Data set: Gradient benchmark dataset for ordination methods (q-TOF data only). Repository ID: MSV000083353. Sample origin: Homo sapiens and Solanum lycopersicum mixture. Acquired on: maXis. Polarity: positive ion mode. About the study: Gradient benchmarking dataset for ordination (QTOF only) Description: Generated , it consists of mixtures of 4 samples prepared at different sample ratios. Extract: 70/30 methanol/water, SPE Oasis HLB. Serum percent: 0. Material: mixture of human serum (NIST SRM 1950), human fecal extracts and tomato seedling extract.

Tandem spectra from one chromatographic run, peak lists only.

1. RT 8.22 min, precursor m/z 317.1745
mz,intensity
128.983,9
133.005,7
146.998,7
154.041,7
165.007,9
183.032,6
245.102,12
257.108,14
261.118,10
317.175,100

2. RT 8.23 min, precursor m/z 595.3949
mz,intensity
317.177,89
318.185,21
335.189,100
336.191,18

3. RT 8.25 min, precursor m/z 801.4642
mz,intensity
331.217,31
333.206,53
335.190,32
471.344,54
491.264,100
492.268,43
519.268,50
520.262,30
551.278,34
799.494,39

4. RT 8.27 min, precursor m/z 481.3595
mz,intensity
165.093,13
225.088,54
319.260,15
321.274,26
383.338,8
397.310,18
451.356,17
479.315,18
479.346,20
481.366,100

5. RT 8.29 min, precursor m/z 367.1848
mz,intensity
116.980,37
131.000,25
142.998,28
148.962,60
173.010,50
174.990,100
176.988,46
189.004,82
199.025,31
203.020,25

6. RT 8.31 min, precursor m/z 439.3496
mz,intensity
107.084,20
121.100,24
135.116,23
149.132,19
161.131,23
189.162,55
191.178,37
201.162,26
203.178,100
217.197,18

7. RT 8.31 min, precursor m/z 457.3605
mz,intensity
109.101,9
121.099,9
147.116,15
175.145,10
189.162,33
191.179,73
192.183,14
203.178,100
204.181,22
249.184,12

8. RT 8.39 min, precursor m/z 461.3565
mz,intensity
149.093,23
165.091,93
203.105,29
223.062,36
225.043,72
281.048,14
283.031,16
285.010,13
299.063,100
300.065,14

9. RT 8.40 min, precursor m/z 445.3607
mz,intensity
137.095,5
165.091,100
166.093,11
177.089,5
189.090,4
203.106,14

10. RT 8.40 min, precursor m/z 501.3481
mz,intensity
104.106,36
173.047,30
281.102,23
335.260,27
337.278,24
499.372,100

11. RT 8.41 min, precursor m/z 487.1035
mz,intensity
484.354,5
485.112,46
485.359,100

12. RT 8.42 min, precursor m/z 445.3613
mz,intensity
137.095,6
165.090,100
166.094,10
177.090,7
203.106,15

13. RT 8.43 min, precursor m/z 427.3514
mz,intensity
137.095,10
149.095,13
165.090,100
166.093,11
177.093,6
189.089,31
191.103,11
203.106,99
204.107,9
217.118,6

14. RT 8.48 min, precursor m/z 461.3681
mz,intensity
149.094,24
165.092,100
166.096,16
179.071,21
203.107,52
205.124,19
223.060,18
225.042,26
229.122,21
299.061,18

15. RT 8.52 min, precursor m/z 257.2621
mz,intensity
88.074,19
97.063,13
102.090,62
116.102,18
139.112,12
144.134,24
172.169,14
186.184,20
228.896,16
257.266,100

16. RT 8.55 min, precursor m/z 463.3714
mz,intensity
149.096,17
150.099,6
164.081,7
165.089,50
166.096,16
178.098,12
203.109,14
205.120,100
206.125,24
299.061,6

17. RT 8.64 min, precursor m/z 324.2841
mz,intensity
110.058,17
111.065,9
149.134,7
186.214,7
189.010,8
233.895,7
264.265,15
265.269,11
292.263,100
293.265,13

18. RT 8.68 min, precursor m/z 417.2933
mz,intensity
137.094,7
149.097,8
164.083,9
165.090,100
166.093,10
177.091,13
189.089,4
191.106,11
203.106,10
205.120,13

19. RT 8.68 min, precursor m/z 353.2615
mz,intensity
130.998,40
157.013,30
161.011,34
174.990,73
181.054,29
185.009,57
189.005,100
191.003,35
199.029,26
203.017,54

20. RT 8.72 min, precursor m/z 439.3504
mz,intensity
121.100,12
135.115,14
147.115,14
149.131,16
189.163,41
191.179,45
201.164,21
203.179,100
204.183,20
205.194,21

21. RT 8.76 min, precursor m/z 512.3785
mz,intensity
123.120,9
142.025,100
161.128,8
189.162,9
193.082,10
256.262,46
257.272,11
274.272,10
283.261,41
284.268,13

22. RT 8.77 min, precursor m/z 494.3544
mz,intensity
149.125,8
155.012,7
261.181,9
293.171,7
322.346,100
323.350,35
324.357,7
333.251,7
340.362,23
494.360,12

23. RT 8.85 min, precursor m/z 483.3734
mz,intensity
109.101,8
123.037,8
147.118,12
203.184,11
207.175,14
223.099,8
321.277,16
331.207,9
481.361,53
483.377,100

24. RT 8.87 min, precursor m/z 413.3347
mz,intensity
151.075,100
152.079,15
165.090,27
177.089,31
189.088,13
191.106,52
205.121,39
219.140,14
313.205,13
331.212,17

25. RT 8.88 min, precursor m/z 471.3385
mz,intensity
123.042,4
207.174,4
209.081,12
221.111,6
231.166,4
331.218,5
456.333,4
469.325,6
469.365,9
471.342,100

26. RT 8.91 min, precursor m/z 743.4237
mz,intensity
149.128,1
204.978,1
243.081,2
247.131,2
335.256,4
465.211,11
466.215,4
519.291,20
520.292,5
743.434,100

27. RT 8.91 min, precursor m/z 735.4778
mz,intensity
91.053,4
163.105,3
184.075,8
281.170,6
335.262,5
355.261,3
505.392,4
677.479,6
732.545,3
735.485,100

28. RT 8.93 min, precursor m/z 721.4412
mz,intensity
147.117,16
161.134,15
189.125,20
207.136,45
281.173,67
282.179,17
335.257,100
336.264,25
541.388,58
542.395,18

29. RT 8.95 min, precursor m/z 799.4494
mz,intensity
293.186,3
311.146,3
331.194,3
471.383,4
472.380,4
491.261,31
492.261,8
549.267,8
550.267,3
799.460,100

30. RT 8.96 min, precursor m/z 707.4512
mz,intensity
184.073,13
328.153,10
385.270,11
391.162,8
582.321,9
582.379,100
583.372,32
584.374,12
597.482,12
705.492,8

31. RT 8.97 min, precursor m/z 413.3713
mz,intensity
121.100,5
149.095,100
150.098,10
174.103,8
175.111,13
189.126,64
190.130,8
203.143,7

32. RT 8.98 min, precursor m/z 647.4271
mz,intensity
181.087,3
279.072,3
323.190,3
339.224,5
383.276,2
589.427,10
590.433,4
644.417,4
645.448,3
647.432,100

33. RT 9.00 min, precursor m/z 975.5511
mz,intensity
123.117,36
155.075,41
329.163,42
433.246,38
549.255,100
550.250,50
597.156,39
622.029,39
697.350,38
698.363,45

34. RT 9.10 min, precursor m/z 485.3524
mz,intensity
186.063,4
321.276,100
322.281,18
482.369,5
483.344,15
483.385,8

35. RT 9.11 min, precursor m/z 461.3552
mz,intensity
149.095,10
163.111,6
164.084,12
165.090,100
166.094,12
177.089,14
191.108,8
205.121,16
444.360,9

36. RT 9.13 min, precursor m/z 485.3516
mz,intensity
186.063,5
321.276,100
322.280,22
323.284,5
483.344,15

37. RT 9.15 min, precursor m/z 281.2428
mz,intensity
91.053,48
93.068,41
95.083,85
105.068,57
107.085,69
109.099,65
119.084,76
133.101,100
147.116,66
161.131,41

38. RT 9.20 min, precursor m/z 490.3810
mz,intensity
107.085,27
123.042,29
134.060,35
177.121,27
192.044,31
206.079,100
224.092,46
337.205,42
400.352,43
428.354,26

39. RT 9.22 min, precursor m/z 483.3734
mz,intensity
179.062,3
209.069,4
209.119,4
225.088,3
321.272,15
322.277,5
463.337,3
481.292,6
481.366,25
483.376,100

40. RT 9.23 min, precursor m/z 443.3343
mz,intensity
105.068,4
121.098,5
146.058,6
149.095,100
150.097,9
159.090,6
165.090,13
188.071,24

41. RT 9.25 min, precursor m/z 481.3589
mz,intensity
91.050,4
149.095,18
177.090,5
321.272,9
335.253,4
436.246,4
443.346,4
451.357,19
479.324,5
481.364,100

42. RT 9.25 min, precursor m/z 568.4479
mz,intensity
102.091,10
123.115,6
173.137,4
311.295,30
312.295,14
368.352,100
369.357,19
370.364,6
394.373,5
568.456,22

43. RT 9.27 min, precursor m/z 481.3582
mz,intensity
85.026,4
149.098,9
165.095,4
399.319,5
451.351,29
452.357,8
465.309,5
479.294,4
479.331,5
481.363,100

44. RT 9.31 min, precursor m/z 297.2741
mz,intensity
93.069,62
95.085,67
97.063,70
107.084,89
109.101,49
121.100,100
135.115,91
149.130,50
163.147,37
247.238,35

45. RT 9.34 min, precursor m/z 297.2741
mz,intensity
93.069,70
95.084,85
97.063,44
97.100,40
107.084,94
109.100,46
111.079,23
121.100,97
135.115,100
149.131,57

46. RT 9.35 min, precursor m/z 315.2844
mz,intensity
93.068,53
95.084,36
97.063,34
107.085,90
109.100,38
111.080,31
121.099,100
135.116,76
149.130,59
247.241,58

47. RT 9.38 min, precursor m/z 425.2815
mz,intensity
107.083,8
119.083,6
123.117,7
147.114,9
149.131,8
159.112,8
165.094,9
190.999,5
203.176,10
425.288,100

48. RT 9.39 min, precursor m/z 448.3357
mz,intensity
109.100,9
119.048,12
123.039,18
136.074,100
137.080,10
147.045,10
165.055,65
182.081,49
183.085,8
211.143,7

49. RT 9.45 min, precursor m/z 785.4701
mz,intensity
184.072,34
185.075,3
307.226,2
317.205,2
335.259,2
491.260,22
492.266,5
535.290,9
536.294,2
785.481,100

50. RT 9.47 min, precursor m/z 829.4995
mz,intensity
233.189,2
243.215,3
333.200,8
493.239,2
519.294,18
551.282,11
566.541,5
567.546,4
573.485,6
829.505,100

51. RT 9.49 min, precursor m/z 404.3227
mz,intensity
109.096,8
134.993,8
137.094,14
164.085,9
165.090,100
166.097,8
177.089,10
187.147,7
205.126,10
269.937,7

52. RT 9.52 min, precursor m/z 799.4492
mz,intensity
184.044,21
184.069,29
331.188,38
491.261,100
492.260,36
701.384,25
702.389,21
781.447,64
782.450,36
797.435,28

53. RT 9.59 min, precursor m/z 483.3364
mz,intensity
95.083,22
165.157,16
189.164,17
256.265,18
335.260,26
465.338,100
466.328,29
467.351,17
481.331,17
481.376,32

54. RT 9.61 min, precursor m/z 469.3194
mz,intensity
95.086,9
123.037,6
187.043,6
188.069,7
189.160,16
201.159,7
213.088,100
214.092,13
341.302,7
409.337,6

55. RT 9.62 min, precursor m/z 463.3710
mz,intensity
149.095,21
163.111,10
165.090,100
166.094,12
177.090,15
191.105,17
203.105,13
205.122,27
231.138,8
427.357,14

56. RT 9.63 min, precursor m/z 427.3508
mz,intensity
137.095,8
149.095,12
163.111,9
165.090,100
166.094,12
175.111,8
177.090,17
191.106,18
203.106,12
205.121,19

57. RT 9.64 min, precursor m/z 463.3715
mz,intensity
149.095,12
163.111,9
165.090,100
166.094,12
177.090,14
191.106,14
203.106,12
205.122,25
231.137,8
427.357,14

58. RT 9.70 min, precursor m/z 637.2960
mz,intensity
147.117,12
337.023,53
393.086,60
469.117,11
525.179,54
526.180,14
552.274,9
581.241,100
582.248,35
637.305,21

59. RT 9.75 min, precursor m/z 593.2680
mz,intensity
226.217,15
279.099,5
331.215,9
335.255,9
505.223,4
533.256,26
534.264,7
564.239,3
591.470,4
593.274,100

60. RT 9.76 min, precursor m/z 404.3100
mz,intensity
103.053,6
120.080,100
121.082,11
149.060,6
166.086,18

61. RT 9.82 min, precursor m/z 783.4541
mz,intensity
184.073,100
185.072,6
315.194,4
355.266,5
357.272,4
491.259,15
505.241,8
519.293,5
533.269,4

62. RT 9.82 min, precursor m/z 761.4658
mz,intensity
184.072,100
185.078,11
191.141,43
192.147,11
247.168,12
275.199,11
307.226,18
335.257,22
581.422,22
582.422,13

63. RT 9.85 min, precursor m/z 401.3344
mz,intensity
109.063,5
115.961,8
133.972,5
137.058,100
138.061,11
148.962,6
151.075,5
163.072,5
177.090,24
191.106,10

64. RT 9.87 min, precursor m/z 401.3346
mz,intensity
137.059,100
138.061,7
163.075,13
177.090,34
178.095,5
191.106,13

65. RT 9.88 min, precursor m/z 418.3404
mz,intensity
136.050,19
137.059,72
138.065,31
175.073,13
177.089,100
178.097,9
191.104,11
192.114,8
400.334,82
401.336,21

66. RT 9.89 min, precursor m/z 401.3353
mz,intensity
109.063,5
137.058,100
138.063,8
163.074,13
177.090,33
178.093,4
191.106,12

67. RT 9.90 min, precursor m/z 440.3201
mz,intensity
137.058,1
158.032,23
159.037,3
160.049,1
176.046,1
199.073,3
305.283,14
306.285,3
422.316,1
440.326,100

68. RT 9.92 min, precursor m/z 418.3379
mz,intensity
136.051,26
137.058,77
138.065,32
150.066,13
163.074,8
177.090,100
178.093,12
191.105,8
400.333,80
401.337,21

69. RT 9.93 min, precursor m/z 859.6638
mz,intensity
440.325,65
441.333,100
442.335,24
857.663,24
859.660,5

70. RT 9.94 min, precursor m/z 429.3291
mz,intensity
121.099,17
151.075,47
165.052,11
165.091,100
166.095,18
167.068,32
177.088,12
179.107,11
205.121,15
229.199,11

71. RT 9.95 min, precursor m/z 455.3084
mz,intensity
95.081,4
144.103,4
165.089,5
173.021,100
174.025,7
189.007,4
223.092,4
240.910,4
455.313,15

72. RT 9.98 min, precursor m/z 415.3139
mz,intensity
133.099,24
147.117,24
157.099,54
159.115,40
171.117,17
177.090,32
197.132,14
253.193,100
254.198,27
271.206,94

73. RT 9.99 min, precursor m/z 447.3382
mz,intensity
149.096,7
150.068,6
151.074,100
152.079,15
165.090,33
177.088,11
191.107,32
192.108,6
205.122,16
400.335,6

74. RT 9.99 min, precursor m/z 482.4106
mz,intensity
85.028,42
109.100,17
115.038,20
151.144,28
185.097,19
187.037,100
202.055,18
281.131,22
293.137,19
480.361,23

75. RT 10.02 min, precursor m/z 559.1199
mz,intensity
223.062,71
225.044,67
225.061,100
228.031,82
286.014,66
301.068,93
303.051,69
355.064,84
357.073,96
358.068,64

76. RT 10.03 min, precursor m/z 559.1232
mz,intensity
223.062,6
224.066,6
225.050,6
226.041,3
286.012,4
301.059,4
355.067,3
356.069,4
357.066,7
559.131,100

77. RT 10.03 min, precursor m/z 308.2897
mz,intensity
91.054,8
95.049,7
123.082,5
128.107,8
133.101,5
154.124,5
223.008,5
252.234,17
253.232,8
308.293,100

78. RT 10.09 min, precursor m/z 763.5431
mz,intensity
184.072,69
185.077,21
229.159,14
309.256,62
337.249,22
355.266,100
356.268,25
357.279,47
373.265,37
374.275,17

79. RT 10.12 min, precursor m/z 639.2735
mz,intensity
465.218,16
479.246,7
480.242,9
565.243,100
566.248,42
567.263,8
580.263,22
581.269,8
607.251,11
639.281,38

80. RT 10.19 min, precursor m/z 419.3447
mz,intensity
136.051,8
137.058,100
138.063,16
149.095,7
163.074,16
177.090,87
178.094,12
191.106,33
255.209,5
400.333,5

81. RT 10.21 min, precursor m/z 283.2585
mz,intensity
93.067,72
95.085,52
97.064,60
97.102,33
107.084,100
109.098,54
121.100,70
135.116,73
149.131,63
163.149,32

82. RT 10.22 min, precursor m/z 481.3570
mz,intensity
149.133,57
153.990,69
181.058,49
187.073,49
195.034,53
205.058,58
209.878,100
211.900,47
258.920,57
479.354,55

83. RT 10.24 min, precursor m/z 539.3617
mz,intensity
256.262,6
311.294,4
395.256,100
396.257,25
536.279,8
537.288,9

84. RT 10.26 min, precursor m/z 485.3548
mz,intensity
201.012,3
203.070,3
209.077,5
223.089,3
339.221,3
482.351,8
482.429,3
483.342,17
483.387,5
485.358,100

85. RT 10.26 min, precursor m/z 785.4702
mz,intensity
86.096,4
184.072,73
185.076,8
317.203,6
381.296,5
491.262,28
492.267,8
535.287,16
783.480,8
785.481,100

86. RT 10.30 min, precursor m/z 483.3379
mz,intensity
209.078,14
231.897,6
235.125,8
251.062,6
267.140,6
317.251,7
339.217,6
357.166,7
481.282,14
481.365,100

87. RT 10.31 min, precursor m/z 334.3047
mz,intensity
95.086,70
98.058,68
107.085,59
123.118,51
126.089,36
135.116,37
140.107,40
151.109,100
152.110,35
261.219,38

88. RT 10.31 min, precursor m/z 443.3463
mz,intensity
95.084,18
149.091,18
159.115,14
165.091,100
175.148,16
177.090,13
181.088,16
189.122,12
191.105,12
205.123,23

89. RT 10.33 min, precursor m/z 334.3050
mz,intensity
81.067,4
95.082,10
107.083,7
109.098,5
135.115,5
151.110,5
154.122,11
166.123,6
278.247,6
334.309,100

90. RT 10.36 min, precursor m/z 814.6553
mz,intensity
184.074,19
481.294,7
481.366,100
482.369,33
483.353,4
519.302,5
535.274,5
535.306,5

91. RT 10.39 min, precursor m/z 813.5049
mz,intensity
184.069,12
185.075,2
335.262,2
481.369,5
519.293,21
520.281,3
535.288,8
536.299,2
811.498,2
813.510,100

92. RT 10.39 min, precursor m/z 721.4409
mz,intensity
148.994,4
184.071,8
339.228,4
465.204,7
497.305,20
498.308,7
718.482,4
719.461,7
719.512,6
721.450,100

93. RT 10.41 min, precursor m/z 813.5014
mz,intensity
184.074,3
317.207,1
335.255,2
497.312,1
519.292,20
520.297,5
535.286,10
536.294,2
811.505,1
813.511,100

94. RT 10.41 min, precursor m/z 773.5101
mz,intensity
135.117,23
147.117,34
149.132,31
241.192,25
259.205,100
333.245,76
335.256,96
336.261,28
611.465,98
612.471,59

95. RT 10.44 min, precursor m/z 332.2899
mz,intensity
95.045,4
95.083,6
98.058,11
110.093,5
124.072,11
137.076,4
152.110,4
180.136,7
240.269,4
332.294,100

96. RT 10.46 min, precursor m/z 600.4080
mz,intensity
163.108,17
165.090,59
181.121,20
203.142,32
221.153,100
222.156,21
247.170,18
287.199,22
340.239,29
427.283,24

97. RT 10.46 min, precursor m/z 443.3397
mz,intensity
119.085,12
136.123,8
165.089,100
175.112,11
177.087,16
179.102,9
203.103,12
205.123,30
231.136,12
243.134,8

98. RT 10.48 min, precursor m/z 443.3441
mz,intensity
137.094,9
149.093,19
165.090,100
166.094,13
175.110,9
177.091,13
189.126,12
203.105,7
205.118,22
443.350,9

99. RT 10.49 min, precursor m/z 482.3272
mz,intensity
165.090,6
166.999,6
186.062,13
187.071,8
227.103,51
237.107,6
319.260,54
320.262,11
479.354,8
482.334,100

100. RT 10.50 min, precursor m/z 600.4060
mz,intensity
145.100,11
147.079,11
157.100,13
165.090,57
203.142,27
221.153,100
222.157,17
247.169,18
287.199,13
340.239,15

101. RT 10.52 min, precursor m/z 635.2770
mz,intensity
473.189,8
475.217,16
547.267,26
548.269,15
561.261,8
575.266,100
576.271,54
607.282,17
608.294,9
633.480,10

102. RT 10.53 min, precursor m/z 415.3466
mz,intensity
151.074,100
152.078,10
161.131,10
177.090,12
191.106,36
192.108,6
205.120,9
255.212,9
273.220,15

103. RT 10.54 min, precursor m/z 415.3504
mz,intensity
123.079,4
151.074,100
152.078,9
161.133,6
177.091,11
191.106,31
205.122,9
255.210,4
273.220,6

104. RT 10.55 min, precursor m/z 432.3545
mz,intensity
150.066,19
151.074,100
152.079,17
177.092,5
191.107,30
192.111,4
414.348,52
415.353,14

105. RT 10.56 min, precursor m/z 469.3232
mz,intensity
146.062,9
159.089,11
185.045,4
187.036,100
188.042,9
188.069,33
209.085,9
223.096,4

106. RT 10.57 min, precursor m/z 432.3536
mz,intensity
150.066,19
151.074,100
152.080,12
177.089,4
191.106,28
414.349,43
415.354,13

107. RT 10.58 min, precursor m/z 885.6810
mz,intensity
454.341,100
455.344,31
456.348,5
885.690,10

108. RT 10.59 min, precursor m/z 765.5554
mz,intensity
245.154,8
309.258,24
337.251,16
355.263,79
356.266,20
357.278,100
358.282,20
373.273,17
729.545,18
730.548,9

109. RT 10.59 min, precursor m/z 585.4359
mz,intensity
109.098,100
119.083,32
131.083,39
133.100,47
145.099,53
147.118,36
159.116,32
187.147,33
221.152,43
558.014,36

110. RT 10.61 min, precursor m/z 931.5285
mz,intensity
307.220,2
347.095,2
454.336,1
653.313,13
654.313,3
681.341,4
682.340,2
769.493,1
770.486,1
931.537,100

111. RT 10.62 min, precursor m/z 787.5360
mz,intensity
184.073,100
185.077,9
355.265,5
357.277,5
395.256,20
397.266,6
415.279,5
455.337,4
524.500,15
525.501,10

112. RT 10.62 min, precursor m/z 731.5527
mz,intensity
135.116,10
184.070,20
215.178,11
221.151,11
243.211,8
321.257,10
339.270,9
355.271,12
357.280,100
358.285,17

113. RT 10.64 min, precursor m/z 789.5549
mz,intensity
184.073,100
185.072,10
395.254,5
397.265,4
415.275,5
525.498,6
786.594,5
787.442,4
787.546,63
789.561,79

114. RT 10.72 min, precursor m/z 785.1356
mz,intensity
184.072,100
185.074,7
219.175,4
312.284,4
335.255,6
524.501,19
525.503,6
785.144,27

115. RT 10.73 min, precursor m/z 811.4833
mz,intensity
184.072,100
255.172,8
315.192,13
357.276,23
381.316,16
399.326,16
417.334,9
519.291,37
520.298,10
533.278,16

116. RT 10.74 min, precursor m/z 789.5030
mz,intensity
131.084,11
184.073,63
219.173,90
220.178,17
275.199,47
335.257,100
336.261,21
349.237,14
609.442,28
787.542,23

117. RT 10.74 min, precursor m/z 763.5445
mz,intensity
184.072,91
185.073,15
309.258,31
310.255,11
337.249,42
353.251,10
355.262,100
356.263,33
357.279,49
373.276,22

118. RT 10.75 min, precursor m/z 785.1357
mz,intensity
184.072,100
219.171,6
335.259,9
524.503,18
525.505,5
785.145,14
